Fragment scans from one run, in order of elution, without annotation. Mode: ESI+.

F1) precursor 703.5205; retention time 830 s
strong (>30%): 591.3821 479.2575
medium (5-30%): 592.3837 480.2594 593.3898 481.2646
weak (<5%): 367.1341 461.2480 517.3085 594.3950

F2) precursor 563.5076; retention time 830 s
strong (>30%): 561.3948 561.4597 523.2371 560.3741 560.5180

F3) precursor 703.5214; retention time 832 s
strong (>30%): 703.5112 591.3864
medium (5-30%): 592.3901 479.2598
weak (<5%): 480.2678 593.3928 461.2477 517.3149 367.1344 139.0884

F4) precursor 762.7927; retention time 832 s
strong (>30%): 760.7639 758.7469
medium (5-30%): 759.7404 334.3208 760.5745 759.5515 297.0930 759.5916 500.3881 179.0736

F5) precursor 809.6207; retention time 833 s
strong (>30%): 809.6118
medium (5-30%): 807.8355 130.1620 807.5540 146.1169 325.0930 806.7920 806.5641 806.0802 159.1441

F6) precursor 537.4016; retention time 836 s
strong (>30%): 537.3967
weak (<5%): 99.4297

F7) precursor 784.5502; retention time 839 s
strong (>30%): 122.0968
medium (5-30%): 107.0774 495.2590 123.0976 128.1068 664.4688 663.4597 784.5536 124.0872

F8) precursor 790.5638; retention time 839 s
strong (>30%): 128.1079
medium (5-30%): 664.4549 130.1593 495.2691 663.4587 122.0962 128.1413 115.0427 109.0913 107.0857

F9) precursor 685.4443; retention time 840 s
strong (>30%): 685.4378
weak (<5%): 666.4805 682.5098 683.6265 682.7176 665.4499 247.1638 683.7382 682.5638 643.4332

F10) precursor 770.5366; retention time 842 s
strong (>30%): 108.0815
medium (5-30%): 109.0760 768.7416 727.3765 663.4515 767.7220 728.3754 726.3760 766.7229 495.2758

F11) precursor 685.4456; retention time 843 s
strong (>30%): 685.4382
weak (<5%): 496.2698

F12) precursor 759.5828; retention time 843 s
strong (>30%): 759.5751 663.4553 495.2664 551.3297 664.4584
medium (5-30%): 647.4520 496.2708 607.3900 94.0652 552.3286

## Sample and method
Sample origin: Cyanobacteria
Acquired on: maXis
Preparation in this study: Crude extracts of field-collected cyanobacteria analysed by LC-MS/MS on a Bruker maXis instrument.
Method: maXis LC-MS/MS
Material: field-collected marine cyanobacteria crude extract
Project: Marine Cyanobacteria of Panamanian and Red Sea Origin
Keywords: cyanobacteria
